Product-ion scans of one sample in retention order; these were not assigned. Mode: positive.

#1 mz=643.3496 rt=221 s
strong (>30%): 643.3480
medium (5-30%): 640.3445
weak (<5%): 641.3328

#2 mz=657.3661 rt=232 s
strong (>30%): 657.3664

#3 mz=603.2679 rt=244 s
strong (>30%): 227.0592 245.0717 263.0797 415.1630
medium (5-30%): 228.0598 246.0731 264.0854 416.1652 417.1657

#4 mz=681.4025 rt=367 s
strong (>30%): 681.4023

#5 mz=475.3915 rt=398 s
strong (>30%): 240.2325
medium (5-30%): 183.1756 236.1668 241.2362 475.3889
weak (<5%): 237.1726 242.2373

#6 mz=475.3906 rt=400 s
strong (>30%): 240.2322
medium (5-30%): 236.1682 241.2354 475.3892
weak (<5%): 183.1751

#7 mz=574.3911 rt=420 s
strong (>30%): 574.3895
weak (<5%): 142.9375 311.1260

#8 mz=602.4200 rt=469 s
strong (>30%): 602.4204
medium (5-30%): 600.3739 600.8682

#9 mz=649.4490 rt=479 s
strong (>30%): 649.4484

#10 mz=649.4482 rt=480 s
strong (>30%): 649.4479

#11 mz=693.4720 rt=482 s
strong (>30%): 693.4740
weak (<5%): 184.0734

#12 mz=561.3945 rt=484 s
strong (>30%): 561.3952

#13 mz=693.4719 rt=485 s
strong (>30%): 693.4725
medium (5-30%): 133.0855
weak (<5%): 166.0869

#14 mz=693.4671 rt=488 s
strong (>30%): 693.4741
medium (5-30%): 133.0846

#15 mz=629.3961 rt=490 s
strong (>30%): 629.3976
medium (5-30%): 133.0866 144.0747 166.0894 227.2022 626.3913 627.3696

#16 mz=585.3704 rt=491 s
strong (>30%): 585.3668
medium (5-30%): 133.0868
weak (<5%): 144.0770 177.1098 582.8648

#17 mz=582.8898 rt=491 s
strong (>30%): 133.0863 144.0771 177.1160 188.1025 255.2335 289.1615

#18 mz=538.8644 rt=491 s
strong (>30%): 133.0846 144.0746 177.1136 375.1907

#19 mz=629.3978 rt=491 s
strong (>30%): 629.3932
medium (5-30%): 133.0872 166.0852 627.4058

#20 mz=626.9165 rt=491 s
strong (>30%): 133.0861 166.0902 177.1129 188.0980 227.2030 377.2059

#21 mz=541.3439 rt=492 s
strong (>30%): 541.3427
medium (5-30%): 177.1122
weak (<5%): 188.1015 221.1383 538.3370 538.8384

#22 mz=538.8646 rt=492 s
strong (>30%): 133.0878 144.0742 177.1143 221.1390 289.1696 333.1846 463.2380

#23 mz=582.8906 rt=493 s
strong (>30%): 133.0849 144.0762 177.1113 188.1025 377.2105 419.2169

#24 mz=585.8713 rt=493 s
strong (>30%): 585.8689
medium (5-30%): 133.0881 221.1369

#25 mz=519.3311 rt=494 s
strong (>30%): 517.3691 519.3306
weak (<5%): 133.0845 144.0743 177.1130 516.3176 516.8282

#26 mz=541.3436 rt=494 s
strong (>30%): 541.3434
medium (5-30%): 133.0870 188.1027 538.3424
weak (<5%): 144.0761 289.1598

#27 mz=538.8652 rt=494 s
strong (>30%): 133.0871 144.0766 166.0886 177.1155 333.1937 481.2651

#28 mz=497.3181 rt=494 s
strong (>30%): 497.3176
medium (5-30%): 133.0863 494.3094 494.8038
weak (<5%): 289.1663

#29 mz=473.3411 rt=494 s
strong (>30%): 473.3442
weak (<5%): 133.0875 333.1827 354.3315 463.2473

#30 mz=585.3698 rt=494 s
strong (>30%): 585.3698
medium (5-30%): 144.0759 177.1147 289.1596 290.1660 582.3569 582.8642 583.3610
weak (<5%): 375.1919 419.2194

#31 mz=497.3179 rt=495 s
strong (>30%): 497.3169
medium (5-30%): 494.8084
weak (<5%): 177.1115 494.3049 495.3205

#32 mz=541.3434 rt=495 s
strong (>30%): 541.3424
medium (5-30%): 177.1130 538.8380
weak (<5%): 133.0862 144.0791 166.0900 538.3171

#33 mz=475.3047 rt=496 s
strong (>30%): 473.3420 475.3030
medium (5-30%): 354.3340 472.2973
weak (<5%): 472.7876

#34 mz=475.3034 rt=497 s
strong (>30%): 473.3423 475.3035
weak (<5%): 121.0384 166.0903 472.2952 472.7999

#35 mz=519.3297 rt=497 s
strong (>30%): 517.3665 519.3286
medium (5-30%): 133.0844 144.0786
weak (<5%): 177.1141 188.1024 516.3337 516.8207

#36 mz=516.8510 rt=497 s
strong (>30%): 133.0872 144.0748 177.1146 178.1170 210.1128 289.1579 333.1887 375.1952

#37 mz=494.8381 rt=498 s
strong (>30%): 133.0871 144.0781 177.1118 233.0683 321.1213 333.1846 419.2172

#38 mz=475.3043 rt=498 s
strong (>30%): 473.3430 475.3032
medium (5-30%): 472.2884
weak (<5%): 177.1150 354.3367

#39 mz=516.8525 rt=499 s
strong (>30%): 117.0938 144.0779 166.0927 177.1115 454.1672

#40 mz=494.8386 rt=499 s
strong (>30%): 133.0863 144.0761 177.1144 188.0995 221.1375 289.1559

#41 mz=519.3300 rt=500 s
strong (>30%): 517.3716 519.3305
medium (5-30%): 133.0878 439.1533 456.1746 474.1723
weak (<5%): 144.0764

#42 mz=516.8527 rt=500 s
strong (>30%): 144.0777 177.1139 474.1728

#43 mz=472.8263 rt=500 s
strong (>30%): 133.0890 144.0742 166.0902 177.1168 233.0733 289.1620 333.1878

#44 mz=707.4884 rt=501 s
strong (>30%): 707.4891
weak (<5%): 705.4601

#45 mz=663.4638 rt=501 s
strong (>30%): 663.4647
weak (<5%): 661.4432

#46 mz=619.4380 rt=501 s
strong (>30%): 619.4371
weak (<5%): 617.4131

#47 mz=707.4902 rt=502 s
strong (>30%): 707.4885

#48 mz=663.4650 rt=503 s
strong (>30%): 663.4648
weak (<5%): 661.4487

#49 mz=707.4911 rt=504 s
strong (>30%): 707.4908

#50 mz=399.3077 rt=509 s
strong (>30%): 399.3076
medium (5-30%): 309.2780 310.2814
weak (<5%): 147.1137

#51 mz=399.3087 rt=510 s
strong (>30%): 399.3080
medium (5-30%): 309.2793 310.2820
weak (<5%): 109.1042 135.1205 397.3848

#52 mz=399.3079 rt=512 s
strong (>30%): 399.3075
medium (5-30%): 309.2795 310.2829
weak (<5%): 152.9967 397.2908

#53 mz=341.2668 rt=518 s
strong (>30%): 341.2656
medium (5-30%): 106.0874 283.2611 326.3063

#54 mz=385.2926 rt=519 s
strong (>30%): 385.2924
medium (5-30%): 297.2781
weak (<5%): 298.2838

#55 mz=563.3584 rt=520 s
strong (>30%): 563.3566
medium (5-30%): 133.0876 561.3945
weak (<5%): 122.0647 144.0787 177.1123 188.1030 333.1828 377.2099 419.2237 560.3470

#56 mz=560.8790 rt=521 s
strong (>30%): 133.0852 144.0784 166.0899 177.1139 221.1396 265.1627 289.1635 333.1874 377.2125

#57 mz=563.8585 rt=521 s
strong (>30%): 563.8576
medium (5-30%): 144.0804 166.0928 177.1134 282.2810 289.1559 427.2064 561.3984

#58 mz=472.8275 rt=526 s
strong (>30%): 133.0881 144.0774 177.1136 189.0417 221.1396 233.0658 234.0676 277.0954 289.1611 333.1870 377.2139 413.2929
medium (5-30%): 251.0836 365.1514 375.1989 399.2779 400.2814 419.2260

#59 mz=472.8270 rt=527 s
strong (>30%): 133.0869 144.0743 166.0892 177.1132 188.1042 282.2734 289.1547 333.1886 377.2107 419.2242 471.2360

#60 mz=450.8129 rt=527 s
strong (>30%): 133.0877 289.1619 333.1864 369.2972 377.2055 428.7677 437.2416
medium (5-30%): 144.0788 177.1135 188.1052 251.0724 331.1696 370.2971 375.1963

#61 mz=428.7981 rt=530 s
strong (>30%): 311.2943
medium (5-30%): 312.2974
weak (<5%): 233.0729 313.3024 406.2608

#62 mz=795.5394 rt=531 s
strong (>30%): 795.5405

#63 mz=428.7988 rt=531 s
strong (>30%): 311.2933
medium (5-30%): 312.2953
weak (<5%): 133.0903 251.0742 313.2955 406.2547

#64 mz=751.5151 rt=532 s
strong (>30%): 751.5155
weak (<5%): 177.1167

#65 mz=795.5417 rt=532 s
strong (>30%): 795.5413

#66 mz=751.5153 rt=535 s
strong (>30%): 751.5131

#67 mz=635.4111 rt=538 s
strong (>30%): 635.4094
medium (5-30%): 633.4399

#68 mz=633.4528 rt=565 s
strong (>30%): 633.4543

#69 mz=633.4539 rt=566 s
strong (>30%): 633.4540

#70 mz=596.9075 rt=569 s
strong (>30%): 133.0866 144.0789 166.0904 177.1138 221.1427 289.1609 296.2973 377.2162

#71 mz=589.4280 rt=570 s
strong (>30%): 589.4270
weak (<5%): 587.4037

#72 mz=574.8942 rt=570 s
strong (>30%): 133.0848 144.0741 166.0901 177.1135 210.1160 221.1390 287.1472 311.2958 333.1909 569.3093

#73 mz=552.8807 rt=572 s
strong (>30%): 133.0872 144.0789 166.0916 177.1130 199.1336 221.1383 309.2761 333.1865 377.2108

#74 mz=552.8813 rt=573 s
strong (>30%): 133.0861 144.0757 177.1135 199.1295 221.1420 289.1607 333.1882 421.2364 525.2941

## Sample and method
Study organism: Homo sapiens
MS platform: maXis
Sample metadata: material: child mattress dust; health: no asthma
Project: Mattress Dust
Accession: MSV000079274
